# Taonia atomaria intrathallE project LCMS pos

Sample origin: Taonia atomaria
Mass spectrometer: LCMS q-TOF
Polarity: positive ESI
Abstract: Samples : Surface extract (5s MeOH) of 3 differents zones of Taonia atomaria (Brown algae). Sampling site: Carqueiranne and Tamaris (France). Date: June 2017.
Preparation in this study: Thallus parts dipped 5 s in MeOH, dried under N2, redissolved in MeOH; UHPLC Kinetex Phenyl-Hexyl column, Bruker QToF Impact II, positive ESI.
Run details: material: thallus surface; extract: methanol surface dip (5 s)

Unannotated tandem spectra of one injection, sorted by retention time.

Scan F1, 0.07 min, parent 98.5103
top, 70-100% at m/z 97.008.
mid, 10-30% at m/z 78.997.
low, 0-10% at m/z 60.986,88.023.

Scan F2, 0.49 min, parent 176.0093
top, 70-100% at m/z 106.992,116.976,125.002.
high, 30-70% at m/z 97.008,148.018.
mid, 10-30% at m/z 78.997.
low, 0-10% at m/z 63.002,72.986,88.982,97.968,120.024,130.007,131.974,134.987,143.012,152.998,158.003,176.013.

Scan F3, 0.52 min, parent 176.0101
top, 70-100% at m/z 106.992,125.003.
high, 30-70% at m/z 97.008,116.976,148.018.
mid, 10-30% at m/z 78.997.
low, 0-10% at m/z 63.002,72.986,88.982,97.969,120.024,130.008,131.975,134.986,143.013,152.997,154.991,158.004,171.034.

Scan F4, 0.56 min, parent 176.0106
top, 70-100% at m/z 106.992,116.976,125.002.
high, 30-70% at m/z 97.008,148.018.
mid, 10-30% at m/z 78.997,120.024.
low, 0-10% at m/z 63.002,72.987,88.981,97.969,130.008,131.975,134.986,139.018,152.997,158.003,171.034,176.013.

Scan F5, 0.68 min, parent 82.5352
top, 70-100% at m/z 80.034.
mid, 10-30% at m/z 71.029,81.034.
low, 0-10% at m/z 53.014,58.998,60.044,77.010,78.032.

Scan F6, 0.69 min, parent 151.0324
top, 70-100% at m/z 86.993.
high, 30-70% at m/z 68.982,105.003.
mid, 10-30% at m/z 82.014,100.024,110.009,114.987,123.014,128.019,132.998,146.030.
low, 0-10% at m/z 66.019,69.983,70.979,87.994,88.991,106.005,107.001,118.035.

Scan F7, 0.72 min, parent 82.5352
top, 70-100% at m/z 80.034.
mid, 10-30% at m/z 71.029,81.033.
low, 0-10% at m/z 58.997,77.009,79.005.

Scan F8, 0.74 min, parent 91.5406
top, 70-100% at m/z 80.034.
high, 30-70% at m/z 71.029.
mid, 10-30% at m/z 89.039.
low, 0-10% at m/z 58.998,81.034,82.014,83.038,87.042.

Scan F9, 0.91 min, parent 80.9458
top, 70-100% at m/z 63.998.
high, 30-70% at m/z 79.021.
mid, 10-30% at m/z 53.002,61.011,65.993.
low, 0-10% at m/z 60.044,62.990,63.006,64.984,65.001,80.947.

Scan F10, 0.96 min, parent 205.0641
top, 70-100% at m/z 69.070,80.948,81.070,105.070,119.085,121.101,123.081,147.117,164.920,203.181.
high, 30-70% at m/z 79.054,83.049,85.028,91.055,93.070,107.085,123.117,133.101,161.133.
mid, 10-30% at m/z 62.981,131.930,160.123.

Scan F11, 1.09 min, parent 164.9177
top, 70-100% at m/z 123.014.
mid, 10-30% at m/z 53.038,57.034,69.034,80.949,84.959,85.028,86.992,93.012,101.008,105.069,106.992,121.007,125.004,133.000,137.031,139.019,146.031,148.027,151.008,164.922.
low, 0-10% at m/z 111.023.

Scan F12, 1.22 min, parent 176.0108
top, 70-100% at m/z 106.992,125.002.
high, 30-70% at m/z 97.008,116.976,148.018.
mid, 10-30% at m/z 78.996.
low, 0-10% at m/z 88.981,97.968,110.009,112.007,118.034,120.023,123.013,128.019,130.007,130.086,134.987,143.012,146.030,152.997,158.003,176.013.

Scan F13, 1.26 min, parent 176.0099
top, 70-100% at m/z 106.992,125.002.
high, 30-70% at m/z 97.007,116.976,148.018.
mid, 10-30% at m/z 78.997,120.023,146.029.
low, 0-10% at m/z 60.080,72.986,88.981,97.968,118.035,123.012,128.020,130.007,130.015,143.013,151.008,152.997,174.148,176.013.

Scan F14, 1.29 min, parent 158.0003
top, 70-100% at m/z 58.065.
high, 30-70% at m/z 99.979.
mid, 10-30% at m/z 57.069,59.073,80.947,97.008,106.962,117.991,131.974,136.001,137.997,146.028.
low, 0-10% at m/z 57.034,71.049,84.960,108.958,110.979,115.980,123.013,125.003,144.091,148.019.

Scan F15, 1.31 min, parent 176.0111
top, 70-100% at m/z 106.992,116.976,125.002.
high, 30-70% at m/z 97.008,148.019.
mid, 10-30% at m/z 78.997,120.024,146.030.
low, 0-10% at m/z 60.081,63.003,88.981,97.968,110.008,115.075,128.019,130.007,139.016,143.014,147.031,152.998,174.149,176.012.

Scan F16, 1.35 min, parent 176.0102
top, 70-100% at m/z 125.002.
high, 30-70% at m/z 97.008,106.992,116.976,148.019.
mid, 10-30% at m/z 78.997,130.008.
low, 0-10% at m/z 58.066,60.081,63.002,72.986,88.981,110.009,119.049,120.023,128.019,143.013,146.029,152.997,158.003,174.148,176.014.

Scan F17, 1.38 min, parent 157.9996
top, 70-100% at m/z 58.065.
mid, 10-30% at m/z 56.964,57.070,80.947,97.008,99.980,136.001,138.991.
low, 0-10% at m/z 62.981,81.069,84.960,85.064,90.904,97.028,102.091,106.992,116.070,120.981,123.013,131.974,134.012,154.991.

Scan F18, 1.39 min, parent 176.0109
top, 70-100% at m/z 125.002.
high, 30-70% at m/z 97.008,106.992,116.976,148.018.
mid, 10-30% at m/z 78.997.
low, 0-10% at m/z 60.080,72.987,97.969,110.009,120.023,123.014,130.008,134.987,143.013,146.030,152.997,158.003,169.047,174.149.

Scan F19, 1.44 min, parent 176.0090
top, 70-100% at m/z 106.992,116.976,125.003.
high, 30-70% at m/z 97.008,148.018.
mid, 10-30% at m/z 78.997,120.023,130.008.
low, 0-10% at m/z 60.082,72.987,88.982,97.969,110.009,118.034,139.017,143.013,146.031,152.998,158.004,169.046,171.036.

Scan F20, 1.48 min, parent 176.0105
top, 70-100% at m/z 125.002.
high, 30-70% at m/z 97.008,106.992,116.976,148.019.
mid, 10-30% at m/z 78.997.
low, 0-10% at m/z 63.002,72.987,88.981,97.969,120.023,128.019,130.008,131.974,134.986,139.018,143.013,146.030,152.997,158.003,171.034,176.013.

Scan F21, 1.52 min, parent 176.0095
top, 70-100% at m/z 106.992,116.976,125.002.
high, 30-70% at m/z 97.008,148.019.
mid, 10-30% at m/z 78.997,120.023.
low, 0-10% at m/z 63.002,72.986,110.008,115.075,130.008,134.987,143.013,146.030,152.998,158.003,171.034.

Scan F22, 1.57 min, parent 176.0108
top, 70-100% at m/z 106.992,125.002.
high, 30-70% at m/z 97.008,116.976,148.018.
mid, 10-30% at m/z 78.997,130.008.
low, 0-10% at m/z 63.002,72.987,88.981,110.009,115.076,120.023,123.014,134.988,143.013,146.030,152.997,158.003,171.034,176.014.

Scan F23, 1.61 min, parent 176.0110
top, 70-100% at m/z 106.992,125.003.
high, 30-70% at m/z 97.008,116.976,148.019.
mid, 10-30% at m/z 78.997,120.024.
low, 0-10% at m/z 63.002,72.986,91.055,110.008,115.076,130.008,134.988,139.019,143.013,146.031,152.997,158.002,176.013.

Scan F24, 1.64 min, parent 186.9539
top, 70-100% at m/z 84.960,138.992.
high, 30-70% at m/z 174.986.
mid, 10-30% at m/z 88.953,106.947,106.993,125.990,129.937,139.018,149.003,157.004,162.008,185.024.
low, 0-10% at m/z 81.069,102.996,104.967,134.995,139.997,140.951,148.019,165.955,165.986.

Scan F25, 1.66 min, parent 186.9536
top, 70-100% at m/z 84.960.
high, 30-70% at m/z 138.991,162.007.
mid, 10-30% at m/z 58.064,80.947,84.044,106.947,120.980,123.116,125.002,125.986,130.990,139.020,146.028,147.972,148.963,166.961,167.013,169.047.
low, 0-10% at m/z 72.080,105.003,140.996.

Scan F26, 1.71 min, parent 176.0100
top, 70-100% at m/z 106.992,116.976,125.002.
high, 30-70% at m/z 97.008,148.018.
mid, 10-30% at m/z 78.997,130.008.
low, 0-10% at m/z 63.002,72.986,88.981,120.024,131.974,134.986,143.012,143.040,146.030,152.997.

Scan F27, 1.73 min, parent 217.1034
top, 70-100% at m/z 125.002,176.013.
high, 30-70% at m/z 106.992,116.976,158.004,217.104.
mid, 10-30% at m/z 97.008,128.951,131.930,133.926,134.987,146.961,148.019,169.948.
low, 0-10% at m/z 92.901,118.943,130.008,135.116,151.937,152.998,159.008,192.965.

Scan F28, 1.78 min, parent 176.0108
top, 70-100% at m/z 106.992,116.976,125.003.
high, 30-70% at m/z 97.008,148.019.
mid, 10-30% at m/z 78.997.
low, 0-10% at m/z 63.002,72.986,88.982,97.969,120.024,130.008,131.974,134.988,143.013,146.030,152.998,158.003,176.014.

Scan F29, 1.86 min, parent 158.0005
top, 70-100% at m/z 58.065.
high, 30-70% at m/z 56.965.
mid, 10-30% at m/z 72.081,78.997,84.959,90.949,97.008,97.969,99.981,108.957,116.976,117.988,120.020,123.117,125.002,131.975,136.003,138.992,143.084,148.017,149.985,154.962.

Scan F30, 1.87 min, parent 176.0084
top, 70-100% at m/z 106.992,116.976,125.002.
high, 30-70% at m/z 97.008,148.018.
mid, 10-30% at m/z 78.997,120.023.
low, 0-10% at m/z 63.002,72.987,88.981,113.963,123.013,128.020,130.008,134.987,143.012,146.031,152.997,158.004.

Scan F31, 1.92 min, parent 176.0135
top, 70-100% at m/z 106.992,116.976,125.002.
high, 30-70% at m/z 97.008,148.019.
mid, 10-30% at m/z 78.997.
low, 0-10% at m/z 63.002,72.987,88.982,110.009,120.024,130.008,134.987,143.014,146.030,152.997,158.003,176.013.

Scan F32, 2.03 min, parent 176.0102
top, 70-100% at m/z 106.992,116.976,125.002.
high, 30-70% at m/z 97.008,148.018.
mid, 10-30% at m/z 78.997,120.023,130.008.
low, 0-10% at m/z 63.002,72.986,88.982,97.969,118.035,128.020,134.986,143.013,152.998,158.004,171.035,176.013.

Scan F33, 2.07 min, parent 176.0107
top, 70-100% at m/z 106.992,116.976,125.003.
high, 30-70% at m/z 97.008,148.019.
mid, 10-30% at m/z 78.997,130.008.
low, 0-10% at m/z 63.002,72.987,86.018,88.981,97.968,120.024,131.974,134.987,143.014,152.998,158.003,176.014.

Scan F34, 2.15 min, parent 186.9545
top, 70-100% at m/z 84.960.
high, 30-70% at m/z 138.992.
mid, 10-30% at m/z 102.970,120.981,146.961,162.008,167.014,174.987,184.972.
low, 0-10% at m/z 88.910,97.970,102.997,108.958,120.023,120.953,123.016,125.986,143.997,156.976,162.034,166.960,171.979.

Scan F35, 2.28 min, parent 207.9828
top, 70-100% at m/z 184.970.
high, 30-70% at m/z 84.960,123.080,174.985.
mid, 10-30% at m/z 79.054,83.050,131.975,138.964,138.992,156.974,159.971,166.959,185.969,207.986.
low, 0-10% at m/z 69.033,69.070,81.070,95.086,97.970,125.986,189.164,202.979.

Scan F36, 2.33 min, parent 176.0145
top, 70-100% at m/z 106.992,116.976,125.003.
high, 30-70% at m/z 97.008,148.018.
mid, 10-30% at m/z 78.997.
low, 0-10% at m/z 63.002,72.986,88.982,97.969,120.023,130.008,134.987,143.013,152.997,158.004,176.013.

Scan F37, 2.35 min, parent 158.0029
top, 70-100% at m/z 56.965,58.065.
high, 30-70% at m/z 84.959,131.974,138.991.
mid, 10-30% at m/z 57.069,85.065,97.008,97.969,99.979,100.932,106.993,108.959,113.036,113.964,118.944,123.119,125.002,126.968,134.014,148.980,154.966.

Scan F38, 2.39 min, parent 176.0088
top, 70-100% at m/z 106.992,116.976,125.002.
high, 30-70% at m/z 97.008,148.019.
mid, 10-30% at m/z 78.997.
low, 0-10% at m/z 63.002,72.987,88.982,120.023,130.008,134.987,143.013,152.998,158.003.

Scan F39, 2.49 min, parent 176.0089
top, 70-100% at m/z 106.992,116.976,125.003.
high, 30-70% at m/z 97.008,148.019.
mid, 10-30% at m/z 78.997,130.008.
low, 0-10% at m/z 63.002,72.986,88.981,120.023,134.987,143.013,152.998,158.003.

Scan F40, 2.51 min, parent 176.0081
top, 70-100% at m/z 106.992,116.976,125.003.
high, 30-70% at m/z 97.008,148.019.
mid, 10-30% at m/z 78.997,120.023.
low, 0-10% at m/z 63.002,72.987,88.981,97.969,130.008,134.987,152.998,158.003.

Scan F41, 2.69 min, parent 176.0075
top, 70-100% at m/z 106.992,116.976,125.002.
high, 30-70% at m/z 97.008,148.018.
mid, 10-30% at m/z 78.997.
low, 0-10% at m/z 63.002,72.986,88.981,97.969,120.023,130.008,134.988,143.012,152.997,158.003.

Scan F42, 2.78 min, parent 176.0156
top, 70-100% at m/z 106.992,116.976,125.003.
high, 30-70% at m/z 78.997,97.008,148.019.
mid, 10-30% at m/z 130.008.
low, 0-10% at m/z 63.002,72.986,88.982,97.968,120.023,134.987,143.013,152.998,158.004,176.015.

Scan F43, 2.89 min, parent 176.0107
top, 70-100% at m/z 106.992,116.976,125.003.
high, 30-70% at m/z 97.008,148.018.
mid, 10-30% at m/z 78.997.
low, 0-10% at m/z 63.002,72.986,88.981,97.969,120.024,130.008,134.987,143.013,152.997,158.003,176.013.

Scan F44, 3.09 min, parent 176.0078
top, 70-100% at m/z 106.992,116.976,125.003.
high, 30-70% at m/z 97.008,148.019.
mid, 10-30% at m/z 78.997,130.008.
low, 0-10% at m/z 63.002,72.987,88.981,97.969,120.024,134.987,143.013,152.998,158.003.

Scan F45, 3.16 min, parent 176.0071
top, 70-100% at m/z 106.992,116.976,125.003.
high, 30-70% at m/z 97.008,148.019.
mid, 10-30% at m/z 78.997.
low, 0-10% at m/z 63.002,72.986,88.981,120.024,130.008,134.987,143.013,152.998,158.002.

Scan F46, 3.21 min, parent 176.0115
top, 70-100% at m/z 106.992,116.976,125.003.
high, 30-70% at m/z 78.997,97.008,148.019.
mid, 10-30% at m/z 130.008.
low, 0-10% at m/z 63.002,72.987,88.982,120.024,134.987,143.014,152.998,158.003,176.014.

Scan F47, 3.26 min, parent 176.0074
top, 70-100% at m/z 106.992,116.976,125.003.
high, 30-70% at m/z 78.997,97.008,148.019.
mid, 10-30% at m/z 130.008.
low, 0-10% at m/z 63.003,72.986,88.982,120.023,134.987,143.014,152.998,158.003.

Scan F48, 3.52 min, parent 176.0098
top, 70-100% at m/z 106.992,116.976,125.003.
high, 30-70% at m/z 97.008,148.019.
mid, 10-30% at m/z 78.997,130.008.
low, 0-10% at m/z 63.002,72.987,88.982,120.024,134.987,143.014,152.998,158.004.

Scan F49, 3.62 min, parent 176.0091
top, 70-100% at m/z 97.008,106.992,116.976,125.003.
high, 30-70% at m/z 148.019.
mid, 10-30% at m/z 78.997,120.024.
low, 0-10% at m/z 63.002,72.986,88.981,97.969,130.008,134.987,139.018,143.014,152.998,158.003,171.034.

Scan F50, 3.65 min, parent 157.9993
top, 70-100% at m/z 56.965,58.065.
high, 30-70% at m/z 97.008,97.969,125.002.
mid, 10-30% at m/z 72.081,84.960,90.948,100.932,106.992,108.958,110.958,113.964,115.037,116.001,116.975,120.980,126.968,131.974,138.992,148.019,154.990.

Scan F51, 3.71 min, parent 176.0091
top, 70-100% at m/z 106.992,116.976,125.003.
high, 30-70% at m/z 97.008,148.019.
mid, 10-30% at m/z 78.997.
low, 0-10% at m/z 63.002,72.987,88.982,120.024,130.008,134.987,143.013,152.998,158.003.

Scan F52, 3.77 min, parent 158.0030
top, 70-100% at m/z 58.066.
high, 30-70% at m/z 56.965,57.071,125.003,154.991.
mid, 10-30% at m/z 74.975,84.961,85.065,90.949,97.008,97.969,97.991,106.992,108.959,113.964,116.977,126.969,131.975,133.975,148.018,154.964.
low, 0-10% at m/z 120.024.

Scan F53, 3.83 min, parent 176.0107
top, 70-100% at m/z 97.008,106.992,116.976,125.003.
high, 30-70% at m/z 78.997,148.019.
mid, 10-30% at m/z 120.024,130.009,176.014.
low, 0-10% at m/z 63.003,72.987,88.981,134.987,143.013,152.998,158.004,171.036.

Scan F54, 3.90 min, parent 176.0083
top, 70-100% at m/z 106.992,116.977,125.003.
high, 30-70% at m/z 78.997,97.008,148.019.
mid, 10-30% at m/z 130.008.
low, 0-10% at m/z 63.003,72.986,88.981,97.969,120.024,134.987,143.013,152.998,158.004,171.036.

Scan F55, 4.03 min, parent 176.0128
top, 70-100% at m/z 97.008,106.992,116.977,125.003.
high, 30-70% at m/z 148.019.
mid, 10-30% at m/z 78.997,120.024,130.008.
low, 0-10% at m/z 63.002,72.986,88.982,97.969,134.988,143.013,152.998,158.003,176.014.

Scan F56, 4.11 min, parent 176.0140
top, 70-100% at m/z 106.992,116.976,125.003.
high, 30-70% at m/z 97.008,148.019.
mid, 10-30% at m/z 78.997,130.008.
low, 0-10% at m/z 63.003,72.986,88.981,120.024,134.986,152.997,158.003,171.035,176.013.

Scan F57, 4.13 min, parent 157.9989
top, 70-100% at m/z 56.965,58.065.
high, 30-70% at m/z 97.007,125.004.
mid, 10-30% at m/z 56.943,57.070,84.959,85.067,93.069,95.086,97.969,102.092,106.992,113.965,120.981,131.975,132.976,135.049,136.953,148.019.
low, 0-10% at m/z 108.959,117.964.

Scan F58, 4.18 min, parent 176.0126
top, 70-100% at m/z 106.992,116.976,125.003.
high, 30-70% at m/z 97.008,148.019.
mid, 10-30% at m/z 78.997.
low, 0-10% at m/z 63.002,72.987,88.982,120.024,130.009,134.987,143.014,152.997,158.003,171.035,176.013.

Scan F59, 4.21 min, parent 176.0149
top, 70-100% at m/z 97.008,106.992,116.976,125.003.
high, 30-70% at m/z 148.019.
mid, 10-30% at m/z 78.997,120.024,130.008.
low, 0-10% at m/z 63.002,72.987,88.982,97.970,134.987,139.019,143.014,152.998,158.003,176.014.

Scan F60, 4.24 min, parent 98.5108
top, 70-100% at m/z 97.008.
mid, 10-30% at m/z 78.997.
low, 0-10% at m/z 59.050,60.987.

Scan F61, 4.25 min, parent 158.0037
top, 70-100% at m/z 56.965,58.065.
high, 30-70% at m/z 84.959,97.008,131.974.
mid, 10-30% at m/z 57.070,81.070,96.972,97.968,108.959,113.963,116.977,125.003,126.042,126.967,134.013,138.992,139.015,148.020.
low, 0-10% at m/z 88.982,97.027,123.117.

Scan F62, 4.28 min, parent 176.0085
top, 70-100% at m/z 97.008,106.992,116.976,125.003.
high, 30-70% at m/z 148.019.
mid, 10-30% at m/z 78.997.
low, 0-10% at m/z 63.002,72.987,86.018,88.982,91.055,120.024,130.008,134.986,143.013,152.998,158.003.

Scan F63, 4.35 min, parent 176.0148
top, 70-100% at m/z 106.992,116.977,125.003.
high, 30-70% at m/z 97.008,148.019.
mid, 10-30% at m/z 78.997.
low, 0-10% at m/z 63.002,72.987,88.982,120.025,130.008,152.998,158.003,176.014.
